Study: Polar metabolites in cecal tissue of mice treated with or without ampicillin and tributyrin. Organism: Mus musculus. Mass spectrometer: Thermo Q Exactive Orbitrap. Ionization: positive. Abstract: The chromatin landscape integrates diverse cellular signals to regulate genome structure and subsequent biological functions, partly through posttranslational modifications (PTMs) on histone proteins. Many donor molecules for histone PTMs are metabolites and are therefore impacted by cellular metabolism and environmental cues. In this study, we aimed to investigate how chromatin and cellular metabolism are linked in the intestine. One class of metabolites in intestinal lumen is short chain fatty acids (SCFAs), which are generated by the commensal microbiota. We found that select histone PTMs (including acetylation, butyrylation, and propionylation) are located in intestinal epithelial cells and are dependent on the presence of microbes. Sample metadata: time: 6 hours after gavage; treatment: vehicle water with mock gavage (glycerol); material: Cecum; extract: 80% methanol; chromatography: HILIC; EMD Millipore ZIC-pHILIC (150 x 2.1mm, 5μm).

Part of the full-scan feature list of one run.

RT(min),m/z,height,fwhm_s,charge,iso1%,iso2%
8.84,260.149,4.4e4,21,-,-,-
8.84,168.069,3.9e4,10,-,-,-
8.84,128.143,3.7e4,15,-,-,-
8.87,184.064,1.4e5,17,-,-,-
8.87,119.083,7.8e4,10,-,-,-
8.87,173.137,4.9e4,42,-,-,-
8.87,242.158,4.5e4,35,-,-,-
8.87,128.076,3.9e4,15,-,-,-
8.87,85.051,3.5e4,37,-,-,-
8.91,143.154,1.7e5,73,-,-,-
8.91,212.164,4.0e4,42,-,-,-
8.91,242.100,3.4e4,19,-,-,-
8.94,60.044,3.5e5,148,-,-,-
8.94,342.202,8.3e4,42,-,-,-
8.94,87.055,7.9e4,67,-,-,-
8.94,165.087,5.9e4,25,-,-,-
8.94,258.170,4.5e4,17,-,-,-
8.94,75.055,4.5e4,37,-,-,-
8.94,207.130,4.4e4,13,-,-,-
8.94,144.927,4.3e4,23,-,-,-
8.94,103.050,4.3e4,21,-,-,-
8.94,199.169,3.8e4,19,-,-,-
8.94,113.034,3.7e4,10,-,-,-
8.94,259.129,3.5e4,8,-,-,-
8.97,129.104,1.8e5,8,-,-,-
8.97,191.111,1.5e5,71,-,-,-
8.97,232.040,1.2e5,42,-,-,-
8.97,187.108,6.5e4,15,-,-,-
8.97,106.075,5.3e4,60,-,-,-
8.97,192.050,4.4e4,25,-,-,-
8.97,284.197,4.0e4,12,-,-,-
8.97,128.953,3.9e4,25,-,-,-
8.97,158.173,3.4e4,35,-,-,-
9.00,262.165,4.8e5,19,-,-,-
9.00,138.034,1.2e5,19,-,-,-
9.00,152.071,8.9e4,33,-,-,-
9.00,98.071,8.9e4,259,-,-,-
9.00,186.112,6.8e4,38,-,-,-
9.00,101.107,6.2e4,79,-,-,-
9.00,193.094,6.2e4,33,-,-,-
9.00,313.176,5.9e4,50,-,-,-
9.00,145.985,4.6e4,37,-,-,-
9.00,220.133,4.4e4,12,-,-,-
9.00,244.118,4.0e4,8,-,-,-
9.03,85.028,3.9e5,10,-,-,-
9.03,134.027,3.8e5,19,-,-,-
9.03,157.170,3.1e5,115,-,-,-
9.03,209.069,1.6e5,42,-,-,-
9.03,60.081,1.3e5,17,-,-,-
9.03,165.076,7.4e4,6,-,-,-
9.03,148.043,4.7e4,8,-,-,-
9.04,839.663,5.0e4,17,-,-,-
9.04,839.261,4.2e4,21,1,24,-
9.07,138.066,7.6e4,63,-,-,-
9.07,278.211,7.3e4,52,-,-,-
9.07,101.115,7.3e4,104,-,-,-
9.07,263.168,5.7e4,19,-,-,-
9.07,203.091,5.4e4,13,-,-,-
9.07,136.097,4.9e4,12,-,-,-
9.07,59.049,4.1e4,10,-,-,-
9.07,604.326,8.3e4,33,1,29,7
9.07,458.196,5.9e4,19,1,23,-
9.07,839.462,5.5e4,17,1,9,-
9.07,839.862,3.7e4,19,-,-,-
9.10,162.112,2.9e5,17,-,-,-
9.10,172.097,1.9e5,21,-,-,-
9.10,98.060,5.8e4,38,-,-,-
9.10,97.076,4.7e4,42,-,-,-
9.13,134.117,4.7e5,29,-,-,-
9.13,59.073,3.7e5,11,-,-,-
9.13,241.154,2.9e5,148,-,-,-
9.13,103.054,1.1e5,11,-,-,-
9.13,118.128,1.1e5,8,-,-,-
9.13,64.016,9.2e4,42,-,-,-
9.13,151.061,6.6e4,23,-,-,-
9.13,178.118,4.9e4,10,-,-,-
9.16,128.101,1.6e5,15,-,-,-
9.16,173.092,1.2e5,23,-,-,-
9.16,84.081,1.1e5,27,-,-,-
9.16,208.100,8.5e4,8,-,-,-
9.16,213.094,7.3e4,34,-,-,-
9.16,140.082,7.1e4,100,-,-,-
9.19,102.091,1.6e5,114,-,-,-
9.19,178.122,1.4e5,23,-,-,-
9.19,84.055,1.1e5,71,-,-,-
9.19,217.154,9.5e4,11,-,-,-
9.19,204.028,7.2e4,13,-,-,-
9.23,185.128,8.4e4,21,-,-,-
9.26,235.165,2.7e5,13,-,-,-
9.26,191.164,2.1e5,186,-,-,-
9.26,145.049,1.7e5,19,-,-,-
9.26,156.042,8.8e4,11,-,-,-
9.26,168.096,7.5e4,17,-,-,-
9.29,118.044,1.6e5,15,-,-,-
9.29,98.060,5.7e4,8,-,-,-
9.32,120.093,3.0e5,19,-,-,-
9.32,242.100,2.6e5,21,-,-,-
9.32,258.074,1.0e5,19,-,-,-
9.35,132.065,1.0e5,17,-,-,-
9.35,140.069,9.0e4,27,-,-,-
9.38,172.116,3.3e5,301,-,-,-
9.38,118.122,2.9e5,11,-,-,-
9.38,149.082,1.9e5,179,-,-,-
9.38,95.060,1.7e5,106,-,-,-
9.38,112.087,1.5e5,32,-,-,-
9.38,118.044,1.2e5,6,-,-,-
9.38,124.039,1.0e5,23,-,-,-
9.38,75.055,4.6e4,27,-,-,-
9.38,145.985,4.4e4,15,-,-,-
9.39,472.244,3.7e4,17,1,30,-
9.42,72.081,1.7e5,104,-,-,-
9.42,173.128,1.7e5,15,-,-,-
9.42,124.087,1.4e5,96,-,-,-
9.45,144.065,1.8e5,23,-,-,-
9.45,370.233,1.7e5,13,-,-,-
9.45,91.107,1.2e5,19,-,-,-
9.45,202.118,1.2e5,13,-,-,-
9.45,127.086,1.1e5,100,-,-,-
9.45,180.146,9.1e4,13,-,-,-
9.45,171.076,8.8e4,40,-,-,-
9.45,89.071,8.6e4,100,-,-,-
9.45,133.099,8.6e4,11,-,-,-
9.45,128.107,8.1e4,92,-,-,-
9.45,194.129,7.7e4,15,-,-,-
9.45,146.056,6.2e4,11,-,-,-
9.45,131.090,6.0e4,25,-,-,-
9.45,173.092,4.2e4,21,-,-,-
9.45,228.123,4.1e4,15,-,-,-
9.48,276.196,4.8e5,173,-,-,-
9.48,186.112,2.3e5,15,-,-,-
9.48,190.050,8.9e4,17,-,-,-
9.48,196.080,7.3e4,42,-,-,-
9.48,300.121,6.4e4,11,-,-,-
9.48,313.176,5.1e4,17,-,-,-
9.48,171.185,5.1e4,36,-,-,-
9.48,400.244,3.3e4,10,-,-,-
9.48,423.183,3.2e4,10,-,-,-
9.51,191.111,1.5e5,88,-,-,-
9.51,88.050,1.1e5,88,-,-,-
9.51,154.086,5.4e4,10,-,-,-
9.51,122.071,4.7e4,56,-,-,-
9.51,217.155,3.9e4,19,-,-,-
9.51,109.076,3.7e4,25,-,-,-
9.51,113.046,3.6e4,8,-,-,-
9.51,177.055,3.3e4,10,-,-,-
9.52,613.282,3.5e4,21,-,-,-
9.54,125.071,1.4e5,108,-,-,-
9.54,155.107,1.3e5,102,-,-,-
9.54,103.131,7.9e4,19,-,-,-
9.54,192.050,7.0e4,36,-,-,-
9.54,175.071,6.3e4,15,-,-,-
9.54,117.066,5.6e4,44,-,-,-
9.54,97.039,3.4e4,8,-,-,-
9.54,249.196,3.3e4,8,-,-,-
9.58,171.149,1.3e5,31,-,-,-
9.58,158.117,9.8e4,104,-,-,-
9.58,89.060,8.7e4,44,-,-,-
9.58,182.056,5.5e4,13,-,-,-
9.58,200.092,5.0e4,19,-,-,-
9.58,115.086,4.5e4,92,-,-,-
9.58,97.076,4.5e4,11,-,-,-
9.58,218.139,4.2e4,19,-,-,-
9.58,187.133,4.2e4,10,-,-,-
9.58,105.067,3.9e4,10,-,-,-
9.58,73.065,3.9e4,15,-,-,-
9.58,59.049,3.7e4,65,-,-,-
9.58,188.092,3.6e4,10,-,-,-
9.61,94.065,4.7e5,11,-,-,-
9.61,277.199,9.3e4,98,-,-,-
9.61,166.079,5.3e4,15,-,-,-
9.61,112.075,5.0e4,15,-,-,-
9.61,214.180,4.8e4,61,-,-,-
9.61,187.058,4.3e4,15,-,-,-
9.61,198.149,4.3e4,13,-,-,-
9.61,124.059,3.9e4,54,-,-,-
9.61,108.081,3.6e4,19,-,-,-
9.61,442.270,3.8e4,21,1,31,-
9.61,439.194,3.4e4,19,1,25,-
9.64,138.043,4.0e5,17,-,-,-
9.64,288.228,1.3e5,17,-,-,-
9.64,145.119,1.0e5,21,-,-,-
9.64,171.028,8.8e4,19,-,-,-
9.64,314.146,6.7e4,17,-,-,-
9.64,107.070,6.6e4,75,-,-,-
9.64,373.061,6.2e4,17,-,-,-
9.64,376.047,4.0e4,21,-,-,-
9.64,242.158,3.7e4,19,-,-,-
9.64,95.085,3.6e4,11,-,-,-
9.65,502.158,2.5e5,21,1,19,-
9.65,480.176,9.1e4,19,1,19,-
9.65,644.128,4.8e4,15,1,24,6
9.65,518.132,4.2e4,23,-,-,-
9.65,545.155,4.0e4,13,1,22,-
9.67,155.054,3.0e5,19,-,-,-
9.67,142.086,2.8e5,29,-,-,-
9.67,90.066,1.8e5,17,-,-,-
9.67,147.065,1.7e5,21,-,-,-
9.67,119.070,1.2e5,21,-,-,-
9.67,103.039,1.1e5,21,-,-,-
9.67,270.085,1.1e5,19,-,-,-
